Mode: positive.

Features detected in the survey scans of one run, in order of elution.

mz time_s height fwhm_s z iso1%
186.954 630 3.1e1 9 - -
213.146 630 3.0e1 4 - -
404.312 630 1.5e1 2 - -
143.958 630 1.4e1 7 - -
158.005 632 2.2e1 3 - -
415.200 632 1.9e1 4 - -
182.963 632 1.5e1 4 - -
702.311 633 7.9e1 4 - -
358.140 633 2.3e1 4 - -
572.190 633 1.8e1 2 - -
673.261 633 7.1e1 4 - -
716.278 633 2.2e1 4 - -
1381.074 633 2.1e1 4 - -
369.125 633 1.8e1 4 - -
1406.536 634 3.6e1 3 - -
365.630 634 2.0e1 4 - -
764.371 634 1.6e1 4 - -
355.259 634 6.2e1 3 - -
668.294 634 2.3e1 5 - -
269.168 634 2.1e1 5 - -
781.243 634 1.7e1 3 - -
367.633 635 5.3e1 7 - -
679.335 635 2.2e1 9 - -
773.237 635 1.4e1 5 - -
734.239 635 3.2e1 7 - -
569.209 636 3.9e1 6 - -
703.773 636 3.0e1 8 - -
673.253 636 8.1e1 6 - -
366.132 636 5.7e1 9 2 42
723.379 636 4.5e1 2 - -
243.203 637 7.3e1 4 - -
336.246 637 4.8e1 8 - -
593.209 637 4.5e1 5 - -
728.237 637 3.4e1 9 - -
426.246 637 2.4e1 5 - -
1070.386 637 1.6e1 3 - -
1271.552 637 1.5e1 5 - -
1042.429 637 8.1e1 7 2 110
1371.635 637 7.5e1 5 1 47
633.241 637 6.6e1 7 - -
1382.090 637 4.0e1 3 2 93
577.239 637 3.6e1 6 - -
1383.571 637 2.6e1 5 1 52
634.219 637 1.8e1 4 - -
732.729 637 1.5e1 4 - -
733.236 638 7.2e1 10 - -
715.281 638 6.1e1 3 - -
1406.518 638 5.6e1 3 - -
1407.543 638 5.6e1 5 - -
571.208 638 3.1e1 9 - -
286.110 638 2.8e1 9 - -
729.255 638 2.4e1 10 - -
772.235 638 2.1e1 6 - -
1379.603 638 1.9e1 5 - -
724.373 638 1.9e1 5 - -
539.243 638 1.8e1 5 - -
356.277 638 1.7e1 4 - -
722.379 638 8.2e1 8 - -
468.282 638 4.4e1 3 - -
309.195 638 3.6e1 4 - -
358.137 638 2.7e1 5 - -
368.129 639 7.6e1 10 2 37
304.290 639 1.7e1 4 - -
128.956 641 3.1e1 22 - -
130.011 641 1.6e1 7 - -
158.009 642 2.1e1 8 - -
140.999 642 1.5e1 12 - -
432.193 643 2.2e1 4 - -
469.113 643 1.8e1 3 - -
458.240 643 3.4e1 5 - -
286.611 644 2.4e1 5 - -
111.524 644 1.6e1 11 - -
452.217 644 4.4e1 8 - -
139.992 644 3.9e1 7 - -
186.962 644 3.7e1 6 - -
158.962 645 6.5e1 5 - -
617.193 645 2.4e1 6 - -
158.966 645 7.0e1 5 - -
492.251 645 6.8e1 6 - -
540.273 645 5.2e1 7 - -
1046.456 645 1.9e1 7 - -
110.024 647 2.2e1 5 - -
184.985 648 2.5e1 12 - -
113.022 648 1.3e1 12 - -
141.965 648 4.4e1 12 - -
100.514 650 2.7e1 19 - -
182.973 650 2.3e1 10 - -
111.523 650 2.0e1 10 - -
158.005 651 2.6e1 9 - -
184.978 651 2.1e1 4 - -
158.963 652 7.5e1 5 - -
112.521 653 1.4e1 14 - -
115.968 653 2.4e1 5 - -
158.007 656 2.6e1 19 - -
331.128 656 3.3e1 9 - -
128.957 656 3.0e1 12 - -
158.964 657 7.0e1 34 - -
111.985 657 1.5e1 8 - -
348.128 658 2.8e1 6 - -
335.252 659 2.3e1 5 - -
335.248 659 2.5e1 5 - -
775.366 659 1.9e1 6 - -
349.128 659 1.8e1 5 - -
141.964 660 4.4e1 7 - -
559.228 660 1.4e1 4 - -
331.122 660 3.8e1 5 - -
617.231 660 3.1e1 7 - -
317.192 660 2.9e1 2 - -
130.972 660 2.1e1 4 - -
332.133 660 1.6e1 3 - -
595.252 661 5.7e1 6 1 39
351.134 661 4.9e1 5 - -
648.167 661 1.5e1 5 - -
139.990 661 3.1e1 15 - -
606.297 661 2.1e1 3 - -
347.166 661 1.6e1 5 - -
115.973 663 1.8e1 8 - -
430.867 663 2.8e1 9 - -
130.966 663 2.0e1 3 - -
182.977 663 1.6e1 6 - -
110.023 664 3.4e1 36 - -
432.858 664 2.0e1 6 - -
140.997 666 1.7e1 5 - -
527.210 667 6.0e1 3 - -
130.975 667 2.4e1 3 - -
334.232 667 7.8e1 8 - -
487.223 668 5.2e1 3 - -
701.343 668 2.6e1 4 - -
559.139 668 2.8e1 7 - -
355.269 668 1.7e1 4 - -
111.525 669 2.2e1 11 - -
527.202 669 7.0e1 4 - -
561.141 669 2.1e1 4 - -
558.137 670 2.8e1 4 - -
100.514 670 2.7e1 21 - -
494.300 671 3.9e1 10 - -
361.224 672 4.1e1 8 - -
291.185 672 5.7e1 5 - -
343.209 672 2.0e1 5 - -
982.243 672 1.6e1 2 - -
117.963 672 1.4e1 2 - -
128.956 674 2.9e1 6 - -
596.264 674 2.7e1 3 - -
1352.650 674 2.4e1 4 - -
480.277 675 6.0e1 7 - -
581.251 675 3.6e1 4 - -
500.237 675 2.7e1 7 - -
1357.628 675 1.4e1 4 - -
186.965 675 2.8e1 5 - -
143.966 675 2.2e1 9 - -
288.625 675 1.8e1 3 - -
111.523 676 2.1e1 12 - -
775.375 676 2.0e1 3 - -
622.227 676 1.4e1 7 - -
637.157 676 3.7e1 9 - -
1352.956 676 3.5e1 4 - -
1014.967 676 3.1e1 7 - -
622.209 676 1.7e1 5 - -
113.023 677 1.6e1 4 - -
597.276 677 1.5e1 6 - -
601.222 677 7.8e1 6 - -
1014.724 677 2.8e1 4 - -
240.091 677 2.6e1 4 - -
561.235 678 7.2e1 8 1 44
632.157 678 5.4e1 4 - -
412.192 678 3.2e1 3 - -
634.175 678 2.6e1 5 - -
1014.463 678 2.5e1 5 - -
1015.208 678 2.3e1 8 - -
639.147 678 1.5e1 3 - -
243.206 678 1.5e1 4 - -
1028.958 678 1.4e1 5 - -
452.221 678 5.1e1 6 1 28
543.281 678 3.3e1 3 - -
1056.552 678 1.8e1 4 - -
288.615 678 1.6e1 3 - -
596.273 679 5.1e1 5 - -
636.167 679 3.3e1 8 - -
604.198 679 1.7e1 4 - -
545.748 679 1.7e1 5 - -
544.739 679 1.5e1 4 - -
602.220 679 2.6e1 6 - -
113.019 679 2.0e1 6 - -
154.982 679 1.6e1 5 - -
366.364 680 1.5e1 5 - -
775.381 680 1.5e1 4 - -
263.230 681 3.6e1 5 - -
113.967 682 3.7e1 4 - -
440.260 682 3.5e1 4 - -
128.957 682 2.4e1 7 - -
368.138 682 1.8e1 8 - -
617.204 682 1.6e1 5 - -
261.216 683 7.6e1 7 - -
560.352 683 7.1e1 4 - -
143.961 683 1.9e1 4 - -
532.319 683 8.3e1 10 - -
440.252 683 3.7e1 2 - -
337.257 684 6.9e1 7 - -
696.368 684 5.4e1 7 1 43
547.338 684 3.7e1 3 - -
431.174 684 2.8e1 4 - -
992.534 684 6.1e1 4 - -
568.197 684 3.6e1 7 - -
528.202 684 3.4e1 4 - -
515.296 684 2.4e1 4 - -
130.971 684 2.0e1 3 - -
355.270 685 5.6e1 5 - -
263.234 685 5.1e1 7 - -
473.124 685 1.8e1 4 - -
338.260 686 2.2e1 4 - -
275.191 686 2.1e1 4 - -
293.202 686 1.7e1 4 - -
334.236 686 8.4e1 8 - -
506.234 687 4.3e1 6 - -
410.170 687 2.9e1 5 1 38
534.177 687 2.7e1 7 - -
560.159 687 2.7e1 5 - -
111.524 687 2.3e1 9 - -
577.178 687 2.3e1 3 - -
259.200 688 8.3e1 6 - -
561.144 688 5.2e1 7 - -
1013.436 688 2.9e1 4 - -
1036.374 688 2.7e1 4 - -
539.719 688 2.0e1 2 - -
1011.435 689 6.7e1 5 - -
229.046 689 4.6e1 5 - -
530.215 689 2.5e1 5 - -
559.138 689 4.3e1 6 - -
480.123 689 2.7e1 5 - -
1007.441 689 1.4e1 4 - -
1004.438 690 2.7e1 3 - -
1080.433 690 2.4e1 5 - -
155.012 690 1.9e1 5 - -
289.620 690 1.9e1 3 - -
1082.420 690 1.8e1 4 - -
1459.732 690 1.4e1 4 - -
392.163 690 3.3e1 8 - -
540.720 690 3.0e1 4 - -
501.243 690 3.0e1 4 - -
139.993 690 2.3e1 4 - -
500.247 691 7.2e1 9 - -
1019.508 691 3.2e1 4 1 72
110.025 691 2.1e1 4 - -
1006.458 691 2.0e1 5 - -
111.526 691 1.6e1 7 - -
1046.480 692 4.1e1 5 - -
1079.459 692 1.9e1 6 - -
603.200 692 1.8e1 5 - -
1075.446 692 3.5e1 4 - -
1078.424 692 3.1e1 3 - -
128.956 692 1.7e1 5 - -
311.018 692 1.6e1 2 - -
240.094 693 2.5e1 8 - -
289.116 693 1.6e1 5 - -
287.618 693 5.5e1 10 2 38
637.158 693 4.3e1 9 - -
1577.768 693 2.2e1 3 - -
1121.460 693 1.9e1 5 - -
548.266 694 7.5e1 5 2 59
546.755 694 6.7e1 4 - -
581.241 694 6.2e1 9 - -
804.382 694 3.7e1 3 - -
287.117 694 3.1e1 7 - -
1122.486 694 2.9e1 4 - -
534.329 694 2.7e1 4 - -
1062.526 694 2.3e1 4 - -
575.215 694 2.2e1 4 - -
547.757 694 4.9e1 5 - -
805.395 694 3.8e1 4 2 74
453.226 694 3.6e1 4 - -
574.218 694 3.0e1 6 - -
806.887 694 2.8e1 4 - -
549.752 694 2.0e1 5 - -
104.111 694 1.6e1 6 - -
632.155 695 4.9e1 4 - -
288.622 695 4.5e1 10 - -
1063.547 695 3.0e1 5 - -
1150.402 695 2.9e1 4 - -
1117.475 695 1.8e1 5 - -
561.239 695 7.9e1 6 - -
633.157 695 7.2e1 9 - -
601.221 695 6.2e1 9 - -
1151.423 695 4.3e1 4 1 68
1087.481 695 4.3e1 6 1 63
802.895 695 3.5e1 6 - -
617.217 695 3.1e1 9 - -
576.221 695 2.7e1 8 - -
634.169 695 2.6e1 6 - -
803.383 695 2.5e1 5 - -
571.206 696 6.4e1 9 - -
1149.419 696 5.4e1 5 - -
596.266 696 5.2e1 5 - -
1147.405 696 3.9e1 4 1 67
1146.393 696 2.4e1 5 - -
1146.416 696 2.5e1 5 - -
163.147 696 1.5e1 4 - -
596.275 697 5.4e1 10 - -
1085.451 697 3.1e1 5 1 52
115.972 697 2.9e1 15 - -
277.123 697 1.4e1 5 - -
553.242 697 5.7e1 11 - -
1046.570 697 4.2e1 6 - -
286.108 697 3.8e1 8 2 51
516.284 697 3.6e1 9 - -
617.203 697 2.4e1 8 - -
472.208 697 2.1e1 4 - -
1167.400 697 1.4e1 5 - -
431.168 698 4.5e1 6 - -
598.262 698 3.2e1 4 - -
229.139 698 2.5e1 5 - -
424.258 698 1.8e1 4 - -
511.226 698 7.7e1 3 - -
471.198 698 7.5e1 5 - -
1082.459 698 5.2e1 7 - -
799.884 698 4.5e1 3 - -
336.249 698 3.9e1 4 - -
610.208 698 3.5e1 8 1 51
406.161 698 3.0e1 3 - -
287.109 698 2.1e1 3 - -
243.207 699 7.8e1 3 - -
801.372 699 6.9e1 4 1 55
1084.474 699 3.2e1 3 - -
566.198 699 1.5e1 4 - -
541.249 699 2.3e1 3 - -
313.013 699 2.0e1 6 - -
583.252 700 2.5e1 4 - -
128.953 700 1.5e1 4 - -
128.957 703 2.3e1 10 - -
651.175 703 1.9e1 3 - -
478.269 703 4.6e1 6 - -
184.987 703 2.9e1 7 - -
141.966 704 4.3e1 8 - -
110.024 704 3.1e1 10 - -
139.991 705 3.3e1 11 - -
350.138 705 1.9e1 3 - -
140.999 705 1.9e1 10 - -
143.962 706 2.5e1 12 - -
165.992 706 1.4e1 6 - -
158.962 706 5.9e1 4 - -
1102.473 706 2.9e1 6 - -
1470.307 707 1.7e1 3 - -
1103.713 707 4.0e1 7 2 69
113.970 708 4.6e1 24 - -
478.260 708 3.7e1 4 - -
1115.249 708 1.4e1 4 - -
280.228 709 6.2e1 7 - -
158.965 709 5.2e1 13 - -
1103.223 709 3.2e1 7 1 56
1114.730 709 2.1e1 8 - -
253.037 709 1.8e1 3 - -
139.995 710 3.5e1 3 - -
494.289 710 2.3e1 5 - -
184.983 711 3.2e1 4 - -
455.273 711 4.3e1 6 - -
139.990 711 4.1e1 10 - -
143.967 711 2.7e1 3 - -
433.231 712 1.7e1 4 - -
1013.465 712 1.8e1 5 - -
279.091 712 1.5e1 4 - -
518.290 712 1.5e1 5 - -
158.967 713 4.4e1 4 - -
560.158 713 3.3e1 5 - -
473.135 713 1.4e1 4 - -
508.253 714 6.0e1 6 - -
282.086 714 1.6e1 4 - -
563.156 716 3.1e1 4 - -
433.218 716 5.6e1 7 - -
433.210 717 5.7e1 5 - -
115.972 718 2.7e1 4 - -
158.963 718 5.1e1 7 - -
139.993 719 4.6e1 4 - -
143.962 719 3.2e1 7 - -
115.969 721 2.4e1 11 - -
112.522 721 1.6e1 7 - -
139.989 722 4.3e1 2 - -
140.994 722 2.3e1 12 - -
358.266 722 1.4e1 4 - -
677.325 723 7.0e1 6 - -
158.964 723 4.5e1 3 - -
331.272 723 4.2e1 8 - -
113.019 723 2.0e1 19 - -
677.339 724 5.2e1 6 - -
672.367 724 3.5e1 8 - -
401.268 724 5.0e1 10 - -
356.141 724 3.0e1 6 2 40
476.254 724 2.5e1 3 - -
708.246 724 1.7e1 3 - -
396.314 725 2.0e1 4 - -
154.967 725 1.4e1 7 - -
139.990 725 4.7e1 5 - -
101.077 725 1.6e1 9 - -
130.973 726 2.0e1 14 - -
143.967 727 2.4e1 8 - -
184.984 728 3.8e1 13 - -
651.174 728 2.6e1 3 - -
437.263 728 1.6e1 4 - -
476.251 729 3.1e1 4 - -
1050.504 729 2.6e1 6 1 46
650.166 729 1.9e1 7 - -
297.139 729 3.0e1 5 - -
